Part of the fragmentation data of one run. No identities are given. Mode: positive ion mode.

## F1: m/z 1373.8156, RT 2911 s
457.0772 : 20, 513.4579 : 39, 518.6803 : 25, 534.9233 : 20, 620.6082 : 23, 670.1152 : 32, 682.9364 : 32, 689.5872 : 32, 697.6488 : 21, 717.7509 : 21, 726.8660 : 26, 818.6208 : 37, 1030.6553 : 60, 1036.3506 : 59, 1050.0416 : 22, 1120.7552 : 22, 1157.8179 : 24, 1163.8153 : 25, 1193.5472 : 80, 1215.4207 : 23, 1228.6136 : 54, 1276.1162 : 21, 1276.8456 : 27, 1297.5941 : 37, 1298.4417 : 100, 1313.2478 : 52, 1344.1891 : 91, 1356.0834 : 98

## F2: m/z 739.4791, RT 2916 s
184.1357 : 100, 185.0826 : 16, 186.2157 : 9, 255.2908 : 7, 461.4431 : 5, 475.6584 : 14, 488.5970 : 21, 500.5982 : 7, 533.7792 : 7, 556.7983 : 5, 581.7144 : 7, 598.6676 : 8, 599.7353 : 37, 609.0375 : 7, 642.8489 : 6, 653.7881 : 7, 677.8986 : 6, 680.7135 : 21, 681.6772 : 33, 682.8521 : 6, 684.6975 : 6, 695.0616 : 6, 695.7596 : 7, 708.8455 : 6, 722.0007 : 25, 722.8036 : 50, 723.6792 : 18, 724.5322 : 6

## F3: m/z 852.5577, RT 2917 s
184.1881 : 32, 453.4716 : 15, 550.7927 : 24, 551.7398 : 14, 575.7540 : 20, 621.8843 : 10, 625.8568 : 25, 649.9141 : 11, 667.8811 : 23, 700.8821 : 11, 723.8062 : 20, 726.7711 : 12, 737.8046 : 19, 765.6884 : 44, 767.8247 : 14, 775.6729 : 13, 776.9456 : 10, 792.5980 : 27, 793.2225 : 29, 794.0162 : 27, 794.8052 : 63, 808.2120 : 12, 808.9747 : 21, 810.0392 : 11, 817.1510 : 19, 820.9320 : 36, 834.8125 : 100, 835.9727 : 24

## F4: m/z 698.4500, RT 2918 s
362.3900 : 21, 388.4632 : 9, 603.4174 : 4, 638.6620 : 19, 639.6722 : 11, 668.1530 : 4, 680.9631 : 17, 681.6846 : 100

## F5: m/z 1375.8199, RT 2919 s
516.7769 : 13, 640.7708 : 61, 668.9514 : 7, 691.7894 : 6, 699.7858 : 100, 701.0763 : 7, 773.7421 : 5, 793.7871 : 6, 960.6724 : 6, 1134.3822 : 5, 1147.8464 : 5, 1173.8201 : 7, 1219.6326 : 4, 1233.9344 : 5, 1254.3195 : 5, 1285.2526 : 11, 1287.4160 : 5, 1311.4221 : 5, 1330.1652 : 4, 1332.6509 : 4, 1335.7888 : 5, 1358.3883 : 11

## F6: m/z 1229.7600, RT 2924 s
240.8354 : 22, 265.2515 : 33, 343.3542 : 31, 633.2538 : 23, 690.2354 : 25, 697.6742 : 35, 704.9268 : 31, 739.7716 : 23, 770.5343 : 29, 789.5891 : 24, 795.8314 : 46, 839.3726 : 25, 863.2141 : 46, 863.9545 : 25, 934.7114 : 24, 972.8298 : 75, 1013.1029 : 24, 1025.9033 : 43, 1032.4436 : 32, 1072.1324 : 42, 1085.0601 : 32, 1101.1206 : 26, 1101.9999 : 66, 1117.2992 : 73, 1152.8667 : 23, 1172.6375 : 79, 1210.6277 : 23, 1212.0417 : 100

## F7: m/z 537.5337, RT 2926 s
135.9624 : 9, 149.0446 : 92, 150.0431 : 21, 167.0549 : 27, 170.0992 : 7, 181.1496 : 9, 183.1496 : 13, 187.8818 : 7, 190.0195 : 8, 221.0884 : 14, 239.0937 : 13, 281.0505 : 50, 282.0512 : 39, 299.0616 : 81, 300.0615 : 100, 344.9740 : 28, 345.9764 : 43, 360.0248 : 11, 369.0888 : 10, 419.8518 : 30, 429.0274 : 10, 451.7982 : 9

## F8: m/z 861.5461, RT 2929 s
519.7139 : 7, 537.7520 : 7, 555.5225 : 5, 601.7182 : 100, 605.5319 : 6, 619.8948 : 8, 723.7697 : 4, 730.8217 : 8, 803.1738 : 5, 843.8149 : 17, 844.8986 : 5

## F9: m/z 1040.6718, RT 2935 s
536.7950 : 21, 554.7280 : 14, 860.7200 : 14, 878.8336 : 11, 1022.9088 : 100, 1024.0728 : 6

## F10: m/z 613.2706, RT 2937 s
340.1619 : 16, 594.9349 : 5, 596.3401 : 100

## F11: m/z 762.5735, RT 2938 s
184.1154 : 22, 575.7521 : 10, 576.6740 : 12, 577.7025 : 100, 621.7854 : 4, 704.7186 : 30, 744.7924 : 7

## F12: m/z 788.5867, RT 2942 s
184.1088 : 37, 601.7688 : 14, 602.7490 : 15, 603.7260 : 100, 730.8616 : 15, 770.8151 : 4

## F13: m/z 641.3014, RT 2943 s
516.7211 : 10, 517.6786 : 6, 524.7996 : 8, 529.6469 : 6, 538.3580 : 4, 565.6464 : 6, 577.6537 : 4, 583.2751 : 8, 584.6809 : 5, 585.6709 : 100, 596.5974 : 20, 605.6711 : 5, 622.9586 : 17, 623.7412 : 42, 624.6461 : 11, 632.6532 : 7

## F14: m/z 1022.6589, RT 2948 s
518.6599 : 74, 520.6902 : 9, 536.6476 : 100, 698.7214 : 15, 860.7991 : 35

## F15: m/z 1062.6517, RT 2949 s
900.9336 : 100, 901.9246 : 29

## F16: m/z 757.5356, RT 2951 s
155.0101 : 17, 184.0729 : 100, 185.0766 : 24, 186.0771 : 13, 199.1326 : 6, 265.2510 : 5, 339.2892 : 27

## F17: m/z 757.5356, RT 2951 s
184.1276 : 16, 185.0461 : 6, 186.1362 : 4, 339.3751 : 100, 340.2234 : 4, 419.3762 : 9, 616.8091 : 4, 644.8036 : 6, 683.7086 : 15, 721.8892 : 6, 739.7428 : 85, 740.6882 : 7

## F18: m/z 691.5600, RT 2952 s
184.1935 : 100, 185.1774 : 33, 186.1738 : 14, 672.8307 : 6, 673.8331 : 18

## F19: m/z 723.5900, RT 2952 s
184.0731 : 100, 185.0769 : 26, 186.0777 : 9, 540.4751 : 11

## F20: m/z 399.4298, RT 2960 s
129.1158 : 5, 199.2068 : 5, 255.2901 : 24, 299.2707 : 100, 329.4038 : 4, 343.4178 : 9, 381.4663 : 44

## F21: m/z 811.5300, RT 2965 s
105.9406 : 5, 106.9145 : 6, 109.9951 : 4, 144.1461 : 5, 146.9825 : 6, 184.0728 : 100, 185.0768 : 14, 207.9967 : 6, 245.0333 : 5, 340.3536 : 7, 373.9881 : 5, 414.5084 : 6, 451.4195 : 5, 607.6637 : 5, 626.5192 : 11, 656.4020 : 6, 792.7593 : 6

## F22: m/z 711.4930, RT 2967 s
105.0693 : 5, 106.9146 : 5, 123.1171 : 7, 146.9821 : 14, 184.0729 : 23, 186.0786 : 4, 311.2937 : 11, 340.3205 : 48, 528.4745 : 100, 652.4661 : 52

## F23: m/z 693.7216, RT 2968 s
146.9817 : 9, 184.0732 : 100, 185.0767 : 19, 340.3574 : 11, 354.3727 : 50

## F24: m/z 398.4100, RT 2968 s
97.1011 : 8, 296.3304 : 8, 300.3264 : 7, 352.3931 : 13, 354.3716 : 9, 368.3887 : 6, 370.4040 : 100, 380.3883 : 50

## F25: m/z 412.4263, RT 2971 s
154.1831 : 17, 296.2615 : 21, 350.3615 : 35, 353.6931 : 26, 356.6539 : 100, 357.6600 : 31, 367.4514 : 15, 369.8681 : 44, 370.9587 : 17, 403.7725 : 38

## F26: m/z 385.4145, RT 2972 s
127.1544 : 6, 133.1607 : 11, 163.2061 : 6, 189.2339 : 12, 212.2508 : 46, 217.2625 : 23, 258.2345 : 9, 293.2834 : 14, 311.2922 : 13, 339.3270 : 18, 341.1006 : 100, 357.2793 : 17, 362.8710 : 12, 366.7490 : 45

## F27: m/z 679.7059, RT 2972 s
184.0730 : 80, 185.0765 : 16, 340.3570 : 100

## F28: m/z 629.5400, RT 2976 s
135.1411 : 13, 149.1644 : 14, 173.1940 : 10, 178.2174 : 14, 190.2264 : 10, 265.3274 : 41, 273.3308 : 29, 321.4004 : 28, 346.4090 : 100, 362.3392 : 8, 415.4800 : 9, 517.5783 : 28, 531.8745 : 8, 536.7350 : 11, 537.5946 : 8, 540.1457 : 9, 555.8018 : 22, 571.8250 : 12, 572.8019 : 10, 573.7203 : 23, 593.7970 : 8, 611.0284 : 9, 611.7261 : 94, 612.5782 : 32

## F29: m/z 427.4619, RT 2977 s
100.0289 : 8, 101.0598 : 36, 106.9167 : 9, 111.0441 : 59, 120.0119 : 10, 121.1013 : 17, 129.0541 : 27, 129.8540 : 9, 136.8296 : 9, 139.1116 : 37, 185.1171 : 92, 203.1273 : 100, 217.1226 : 16, 263.7771 : 8, 406.8705 : 8, 409.3529 : 10, 409.4317 : 9

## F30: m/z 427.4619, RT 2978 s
129.1075 : 12, 185.1407 : 40, 203.2542 : 18, 269.2835 : 65, 287.3538 : 12, 297.3303 : 16, 315.2898 : 100, 316.2017 : 4, 367.4419 : 6, 371.4512 : 6, 410.4629 : 18

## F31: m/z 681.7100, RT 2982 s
184.1255 : 17, 185.2179 : 9, 186.1751 : 5, 339.8866 : 11, 433.6605 : 11, 523.8601 : 7, 551.5305 : 5, 558.6432 : 34, 569.5947 : 9, 579.7988 : 10, 594.6833 : 6, 597.7003 : 9, 600.7943 : 8, 607.6579 : 6, 616.5756 : 5, 618.7766 : 13, 621.8260 : 18, 623.8114 : 21, 625.5327 : 66, 635.8418 : 11, 636.7173 : 48, 645.9062 : 9, 647.8199 : 7, 649.7249 : 9, 659.9485 : 6, 663.7215 : 100, 664.5999 : 70, 673.4943 : 9

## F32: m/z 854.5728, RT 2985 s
295.6835 : 10, 308.1866 : 14, 476.5198 : 11, 494.5304 : 9, 503.7762 : 12, 524.2814 : 22, 539.8449 : 9, 540.6083 : 13, 542.7312 : 15, 543.8175 : 19, 550.6383 : 10, 618.0283 : 8, 669.8491 : 14, 671.9781 : 13, 678.8038 : 10, 686.1671 : 13, 735.8090 : 11, 749.9159 : 12, 767.8417 : 18, 769.8279 : 11, 777.2112 : 9, 786.8772 : 10, 794.7527 : 11, 804.8351 : 16, 809.8402 : 10, 820.0886 : 24, 836.9081 : 100, 837.8894 : 64

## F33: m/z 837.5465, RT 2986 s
481.4151 : 9, 499.4902 : 11, 555.5803 : 6, 577.7772 : 10, 643.7637 : 4, 652.7601 : 26, 728.1971 : 5, 739.8956 : 4, 752.8451 : 100, 774.8816 : 4, 777.8301 : 5, 778.9073 : 11, 779.9910 : 10, 805.8962 : 34, 819.9841 : 22, 820.8328 : 8, 828.7189 : 7

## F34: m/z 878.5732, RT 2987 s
316.0852 : 17, 522.4627 : 17, 527.3191 : 16, 536.4091 : 28, 541.7628 : 16, 544.7860 : 32, 571.6646 : 18, 578.8954 : 16, 602.6364 : 16, 608.8284 : 60, 636.8412 : 25, 734.8568 : 27, 747.8479 : 23, 749.3604 : 23, 799.9124 : 18, 802.0959 : 16, 816.0183 : 16, 819.0288 : 21, 820.2096 : 22, 820.9087 : 40, 832.7900 : 21, 833.7262 : 18, 843.0503 : 25, 846.9407 : 19, 859.8927 : 19, 860.9860 : 100, 861.9606 : 47, 862.7942 : 23

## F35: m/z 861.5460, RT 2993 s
184.0730 : 53, 283.0186 : 100, 284.0223 : 34, 285.0224 : 23, 578.5190 : 11, 579.5231 : 21

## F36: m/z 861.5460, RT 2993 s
283.1338 : 23, 284.1508 : 8, 579.8611 : 7, 601.7314 : 36, 730.7750 : 100, 843.8885 : 4

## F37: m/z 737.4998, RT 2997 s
184.1788 : 90, 185.1494 : 16, 311.3866 : 16, 312.2939 : 9, 439.4031 : 11, 449.4179 : 16, 481.5080 : 15, 532.4288 : 10, 552.7749 : 100, 557.6423 : 10, 575.7024 : 18, 579.8231 : 13, 595.8031 : 13, 596.7980 : 57, 635.8325 : 14, 662.7644 : 9, 664.0154 : 17, 674.8344 : 8, 678.9362 : 9, 679.8173 : 49, 681.7661 : 12, 691.7205 : 34, 701.9357 : 10, 703.8855 : 9, 705.6356 : 9, 708.9639 : 8, 718.9041 : 19, 719.7021 : 33

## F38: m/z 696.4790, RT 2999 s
584.5924 : 6, 639.6477 : 20, 640.6227 : 45, 679.6564 : 100, 680.4324 : 5

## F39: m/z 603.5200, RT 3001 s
136.1609 : 10, 316.3239 : 42, 340.3791 : 10, 346.4249 : 55, 408.4518 : 10, 510.8098 : 9, 546.3934 : 9, 547.4518 : 35, 561.8947 : 10, 584.8232 : 15, 585.8759 : 100, 586.7115 : 73

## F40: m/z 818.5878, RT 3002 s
184.1662 : 21, 228.0624 : 9, 403.3803 : 14, 452.5446 : 9, 482.5419 : 12, 503.3964 : 10, 564.5718 : 15, 601.8182 : 93, 626.8254 : 63, 633.7477 : 78, 646.3529 : 10, 664.8893 : 11, 677.8472 : 17, 694.2603 : 14, 710.2590 : 19, 717.8322 : 12, 719.7505 : 11, 721.7351 : 12, 724.8021 : 9, 731.7897 : 22, 738.1014 : 10, 746.9355 : 14, 760.0668 : 21, 761.0066 : 40, 772.3832 : 14, 783.9268 : 10, 800.9683 : 100, 802.0370 : 23

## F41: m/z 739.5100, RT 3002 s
155.1353 : 11, 184.2240 : 9, 211.2129 : 13, 401.4937 : 14, 419.4304 : 18, 457.5597 : 18, 475.5679 : 32, 529.7607 : 5, 598.7388 : 5, 603.7855 : 100, 679.7802 : 10, 680.8198 : 16, 681.9680 : 5, 683.7157 : 7, 721.4456 : 10, 722.1896 : 4

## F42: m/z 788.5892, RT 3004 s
184.1613 : 32, 601.7529 : 18, 602.8405 : 11, 603.7578 : 100, 604.5945 : 4, 730.8320 : 87, 770.8400 : 9, 771.9008 : 4

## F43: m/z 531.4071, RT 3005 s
111.1366 : 7, 273.3028 : 39, 291.3189 : 34, 345.3751 : 100, 419.3806 : 4, 475.4173 : 19, 513.5748 : 59

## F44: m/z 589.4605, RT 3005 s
237.2698 : 4, 265.3145 : 7, 459.6516 : 4, 477.7434 : 10, 515.7242 : 9, 526.7231 : 7, 529.7090 : 13, 530.9105 : 8, 531.5992 : 93, 532.6228 : 5, 533.6296 : 13, 543.3710 : 5, 544.5881 : 7, 545.7473 : 5, 547.5907 : 5, 553.6428 : 10, 570.8182 : 18, 571.6887 : 100, 572.7869 : 11

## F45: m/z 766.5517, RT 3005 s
95.0856 : 6, 98.9841 : 4, 109.1012 : 4, 155.0101 : 27, 184.0730 : 100, 185.0769 : 12, 186.0774 : 6, 211.0362 : 14, 567.3223 : 7, 766.5411 : 14

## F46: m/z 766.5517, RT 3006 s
184.1314 : 63, 185.1034 : 16, 211.2223 : 5, 303.3769 : 6, 390.6728 : 6, 475.4802 : 13, 476.5605 : 5, 483.5193 : 17, 501.6801 : 6, 555.7135 : 7, 582.7933 : 5, 607.8339 : 7, 611.7069 : 5, 623.7453 : 15, 625.8037 : 61, 629.8640 : 18, 630.9275 : 11, 636.7668 : 6, 672.7609 : 7, 679.6194 : 100, 703.8605 : 6, 706.8212 : 8, 707.9114 : 12, 708.8695 : 17, 709.7704 : 6, 748.0675 : 27, 748.9849 : 34, 749.7473 : 56

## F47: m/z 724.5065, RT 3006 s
184.0728 : 4, 281.2473 : 6, 341.3289 : 4, 439.2015 : 16, 440.2073 : 21, 455.1992 : 6, 456.1985 : 9, 494.2564 : 7, 495.2661 : 17, 496.2693 : 28, 511.2598 : 47, 512.2632 : 100, 550.3183 : 9, 552.3336 : 10, 567.3213 : 28, 568.3257 : 87, 606.3844 : 5, 624.3882 : 21, 634.4067 : 5, 662.4359 : 7

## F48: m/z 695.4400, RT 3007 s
184.0732 : 100, 185.0770 : 31, 186.0777 : 21, 193.1585 : 5, 221.1533 : 33, 227.2003 : 7, 228.2035 : 5, 255.2314 : 6, 256.2349 : 5, 363.1716 : 56, 419.2345 : 36, 475.2974 : 8, 509.2444 : 4, 527.2550 : 36, 535.2971 : 7, 536.3074 : 4, 555.3244 : 6, 583.3181 : 47, 591.3602 : 9, 639.3800 : 27, 647.4214 : 7, 695.4451 : 7

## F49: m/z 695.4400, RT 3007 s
184.1731 : 7, 363.3163 : 4, 419.4366 : 14, 475.5043 : 18, 583.5250 : 12, 621.5877 : 5, 639.6009 : 100, 647.6770 : 49, 661.6763 : 7, 677.7972 : 6

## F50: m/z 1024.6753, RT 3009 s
309.3661 : 7, 441.4725 : 4, 520.5997 : 45, 538.7240 : 9, 682.8948 : 6, 700.8143 : 5, 844.9021 : 11, 862.7986 : 27, 866.0721 : 6, 867.0747 : 10, 882.9244 : 17, 895.0239 : 16, 910.9397 : 7, 967.2115 : 5, 993.2524 : 6, 1006.9963 : 100

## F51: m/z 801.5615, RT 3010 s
184.1494 : 34, 343.3483 : 5, 365.3864 : 86, 383.4599 : 8, 393.3930 : 13, 409.4809 : 20, 419.5103 : 8, 506.7945 : 5, 537.4506 : 7, 563.5432 : 9, 578.7886 : 7, 590.5206 : 7, 602.7364 : 7, 616.6599 : 14, 629.7542 : 26, 647.8093 : 8, 689.7418 : 7, 703.8340 : 18, 709.9076 : 9, 725.8965 : 6, 743.0081 : 11, 743.7506 : 15, 765.8746 : 28, 783.1549 : 10, 783.7941 : 100, 784.6923 : 9, 792.9287 : 22, 793.5947 : 7

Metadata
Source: Homo sapiens
Mass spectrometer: LTQ Orbitrap Velos
Sample: treatment: mock infection; material: primary human airway epithelial cells; method: lipidomics LC-MS/MS positive mode, HSS T3 column, LTQ Orbitrap Velos; time: 48 h
Data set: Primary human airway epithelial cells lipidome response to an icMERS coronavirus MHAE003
